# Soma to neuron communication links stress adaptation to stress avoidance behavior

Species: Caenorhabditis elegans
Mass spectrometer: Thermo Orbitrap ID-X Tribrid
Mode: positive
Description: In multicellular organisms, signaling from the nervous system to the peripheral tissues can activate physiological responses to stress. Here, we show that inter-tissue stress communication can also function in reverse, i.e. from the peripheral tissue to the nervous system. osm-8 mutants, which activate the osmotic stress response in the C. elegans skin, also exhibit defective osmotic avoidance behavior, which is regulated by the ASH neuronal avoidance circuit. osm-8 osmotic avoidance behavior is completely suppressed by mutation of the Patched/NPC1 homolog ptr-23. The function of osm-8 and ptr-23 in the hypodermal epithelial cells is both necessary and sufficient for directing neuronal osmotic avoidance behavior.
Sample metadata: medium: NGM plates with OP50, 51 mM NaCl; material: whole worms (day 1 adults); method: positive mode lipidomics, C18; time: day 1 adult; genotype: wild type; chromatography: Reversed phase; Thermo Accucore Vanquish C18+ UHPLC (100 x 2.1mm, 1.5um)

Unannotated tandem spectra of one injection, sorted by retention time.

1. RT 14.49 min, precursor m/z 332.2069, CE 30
88.1118 99; 102.0790 87; 224.9232 88
256.7760 100; 263.2507 85

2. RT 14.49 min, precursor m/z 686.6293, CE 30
78.8894 55; 83.0232 53; 113.0598 100
423.4406 55

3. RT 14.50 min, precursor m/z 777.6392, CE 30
86.0963 4; 184.0732 100; 185.0765 27
186.0776 16

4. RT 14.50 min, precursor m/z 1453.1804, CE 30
172.7567 61; 184.0733 100; 230.7373 69
258.6028 69; 279.6288 62; 297.9534 61

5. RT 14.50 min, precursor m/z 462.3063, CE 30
75.1001 59; 88.1119 100; 99.0440 70
101.8721 68; 239.8613 65; 268.0063 66
300.8766 65; 320.3953 61

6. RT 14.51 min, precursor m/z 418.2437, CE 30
61.6047 55; 62.0402 54; 72.6648 58
88.1121 100; 100.9038 54; 331.6347 66

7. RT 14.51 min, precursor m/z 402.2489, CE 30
87.8659 35; 88.1119 100; 102.1275 37
152.1597 46; 169.0870 39; 315.2493 40
343.3097 33; 358.7748 36

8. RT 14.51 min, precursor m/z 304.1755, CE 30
51.9967 79; 55.0544 83; 111.9244 85
115.0751 96; 132.0160 78; 138.8805 79
143.8779 100; 145.0686 80; 149.8936 83
161.0959 79; 169.0866 85; 183.1045 85
187.8550 95; 195.9275 79; 216.0145 80
239.1774 82; 273.3097 80; 290.7192 78

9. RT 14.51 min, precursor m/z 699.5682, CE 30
80.0200 89; 83.9128 90; 116.9325 89
122.8542 86; 180.9226 85; 191.1131 88
191.9054 91; 225.7995 87; 290.0036 98
305.1661 99; 345.0087 87; 346.3778 87
394.4193 88; 399.8388 100; 464.7247 88
507.0564 86; 558.7491 89; 646.0356 88

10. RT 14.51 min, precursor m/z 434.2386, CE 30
73.6610 58; 79.3318 63; 88.1120 100
93.7870 65; 100.5067 55; 178.4379 58
416.9791 57

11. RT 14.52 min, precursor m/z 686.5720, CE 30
73.2158 74; 76.3834 73; 101.2447 100
113.0596 79; 414.2974 78

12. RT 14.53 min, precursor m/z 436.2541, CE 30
62.0261 12; 71.0854 17; 96.1219 13
139.9912 12; 149.0231 100; 218.2065 11

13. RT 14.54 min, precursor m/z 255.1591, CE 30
51.5484 82; 56.0434 91; 98.6269 100
105.2667 87; 128.1230 98; 151.0745 100
154.6293 95

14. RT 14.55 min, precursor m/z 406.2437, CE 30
99.7050 87; 134.4525 100; 174.7332 98
239.7189 82

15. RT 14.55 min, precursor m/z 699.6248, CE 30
75.3269 100; 84.1617 81; 92.6788 84
102.5428 82; 201.5536 88; 216.1133 92
403.0583 89; 442.7162 80

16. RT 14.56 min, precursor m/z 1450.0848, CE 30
565.5190 83; 566.5250 8; 603.5348 100
604.5398 9

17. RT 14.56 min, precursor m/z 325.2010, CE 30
64.4044 79; 75.0148 86; 94.3054 83
100.2431 100; 123.0798 82; 208.9164 82

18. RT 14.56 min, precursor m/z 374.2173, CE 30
54.1461 88; 55.6149 87; 88.1123 100
94.6346 92; 95.0854 95; 103.4601 85
112.9355 93; 137.6888 95

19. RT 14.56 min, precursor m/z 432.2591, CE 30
64.6346 45; 88.1118 100; 88.1342 52
114.2904 55; 117.4865 57; 159.0654 59
195.9715 57

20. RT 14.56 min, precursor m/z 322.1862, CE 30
52.5453 82; 77.7216 75; 84.1991 73
235.3753 100

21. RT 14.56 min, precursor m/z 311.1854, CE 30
50.4264 83; 76.8520 83; 90.8037 100
123.1175 98; 158.1349 82

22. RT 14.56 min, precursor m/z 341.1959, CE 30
65.2833 100; 83.2436 98; 169.0633 90
178.1434 91; 303.1447 86; 335.4528 90

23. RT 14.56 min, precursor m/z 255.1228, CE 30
94.0093 74; 107.0947 86; 132.8926 79
195.1380 100

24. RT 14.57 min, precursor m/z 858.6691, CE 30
184.0731 100; 603.5351 5; 800.6160 7

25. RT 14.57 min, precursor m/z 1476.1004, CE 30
591.5344 94; 592.5360 8; 603.5342 100
604.5380 10

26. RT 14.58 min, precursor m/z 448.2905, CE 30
71.2729 66; 88.1120 100; 88.5908 58
99.0445 64; 128.6116 54; 183.5197 58
228.2968 59

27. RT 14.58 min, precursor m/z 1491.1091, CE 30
184.0735 52; 252.0506 10; 389.6876 11
511.6772 9; 591.5311 14; 603.5317 78
604.5354 100; 605.5428 72; 606.5434 16

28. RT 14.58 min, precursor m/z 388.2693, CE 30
88.1121 100; 97.4365 60; 135.5459 56
225.5227 54; 275.4170 51; 368.5172 52

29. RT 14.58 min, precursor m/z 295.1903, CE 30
67.3909 99; 95.4057 89; 180.7866 80
270.2791 100

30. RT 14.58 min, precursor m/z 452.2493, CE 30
84.0894 63; 89.0595 100; 94.9104 68
133.0853 89; 151.8363 64; 197.9586 66
235.8426 72; 239.1495 73; 250.8341 63
270.3219 58

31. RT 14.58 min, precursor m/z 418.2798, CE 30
60.1874 49; 74.0961 62; 86.5005 54
88.1121 100; 117.6539 50; 153.3575 51
178.3407 52; 265.4434 54

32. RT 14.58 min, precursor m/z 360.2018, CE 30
53.1956 85; 89.5006 83; 129.6012 80
156.0349 100; 174.7732 76

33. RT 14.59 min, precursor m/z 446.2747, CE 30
88.1121 100; 145.8951 38; 356.9451 42
411.1451 38

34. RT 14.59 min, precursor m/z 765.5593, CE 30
102.1277 36; 103.1316 7; 119.0860 9
120.9663 19; 123.0818 6; 154.0126 7
164.0085 26; 184.0734 100; 185.0763 32
186.0779 29; 265.9021 7; 359.2593 8
360.2606 12; 360.6881 6; 406.3155 8
584.2484 6; 603.5354 18; 625.5128 30

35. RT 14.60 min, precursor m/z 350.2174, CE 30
84.9160 94; 85.9058 84; 204.8288 100
324.6511 86

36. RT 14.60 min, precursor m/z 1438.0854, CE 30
184.0733 6; 565.5182 94; 565.6280 5
566.5256 6; 591.5353 100; 592.5406 10

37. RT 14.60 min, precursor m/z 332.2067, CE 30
51.5679 90; 76.0920 94; 125.8772 100
169.0856 94; 232.6220 88

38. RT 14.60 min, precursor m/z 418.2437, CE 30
83.8895 100; 88.1122 92; 91.1090 92
234.0143 82; 334.3150 97

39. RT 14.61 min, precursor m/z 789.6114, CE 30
102.0546 47; 146.8414 11; 184.0727 67
185.0764 12; 208.0078 10; 250.2550 14
251.2374 10; 268.2646 58; 286.2740 19
287.7803 7; 374.7972 8; 591.5305 17
592.5648 22; 610.5767 100; 628.5887 14

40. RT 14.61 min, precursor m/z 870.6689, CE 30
184.0728 100; 239.9809 16; 297.3294 12

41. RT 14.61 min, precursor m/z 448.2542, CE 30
59.8167 46; 71.5469 43; 83.0268 45
88.1120 100; 138.3308 43; 208.4687 42
252.4366 42; 397.7987 41

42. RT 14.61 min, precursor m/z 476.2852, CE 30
53.0409 100; 78.0793 96; 82.6956 93
152.6257 89

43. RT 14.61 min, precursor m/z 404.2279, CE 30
88.1120 100; 114.8910 76; 304.7417 66
309.3403 74

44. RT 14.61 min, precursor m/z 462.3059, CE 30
88.1120 94; 99.0440 100; 212.9703 70
222.9855 80; 253.0864 88

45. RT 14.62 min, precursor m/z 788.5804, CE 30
102.0547 100; 184.0732 82; 185.0777 9
307.2994 6; 339.2917 11; 352.3210 25

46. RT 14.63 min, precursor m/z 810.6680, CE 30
120.9661 6; 184.0732 100; 185.0765 25
186.0774 13; 222.0134 32

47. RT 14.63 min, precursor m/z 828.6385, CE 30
184.0731 49; 185.0770 13; 313.3311 5
646.5746 100; 647.5763 8; 770.5650 56
771.5613 5

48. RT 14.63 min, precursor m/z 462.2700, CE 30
69.6823 65; 88.1120 100; 182.9329 89
363.2303 78

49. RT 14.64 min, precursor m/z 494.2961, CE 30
137.9305 92; 175.1807 87; 185.9266 90
199.0606 100

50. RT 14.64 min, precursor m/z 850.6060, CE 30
184.0732 100

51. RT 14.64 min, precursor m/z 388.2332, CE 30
58.1120 38; 66.6002 34; 68.0180 38
78.4398 40; 84.4702 42; 84.6559 34
87.7353 35; 88.1119 100; 90.6545 41
128.8957 34; 233.4358 41; 248.5397 39

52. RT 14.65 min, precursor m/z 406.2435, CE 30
88.1113 100; 97.0653 90; 104.4213 84
157.7365 70; 169.2863 75; 174.8251 80

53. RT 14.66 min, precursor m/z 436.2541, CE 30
123.0818 14; 130.0819 16; 149.0234 100
167.0348 24

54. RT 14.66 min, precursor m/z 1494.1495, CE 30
184.0730 100; 762.6027 13

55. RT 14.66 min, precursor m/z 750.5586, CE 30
81.9782 6; 88.1119 100; 184.0743 15
671.6274 7

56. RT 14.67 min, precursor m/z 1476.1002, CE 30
184.0730 13; 202.8220 8; 403.3016 8
591.5345 88; 592.5394 63; 603.5359 100
604.5343 77; 1386.1017 10; 1421.0189 9

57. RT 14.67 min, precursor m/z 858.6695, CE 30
184.0731 100; 800.6173 8

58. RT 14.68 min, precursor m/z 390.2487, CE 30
71.0854 13; 85.0278 8; 99.0433 11
149.0231 100; 167.0332 19

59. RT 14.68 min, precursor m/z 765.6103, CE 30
102.1278 13; 164.0086 5; 184.0733 100
185.0765 30; 186.0784 18; 408.9883 4

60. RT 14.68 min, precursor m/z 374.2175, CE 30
78.0655 71; 88.1116 100; 88.9014 72
145.8437 73
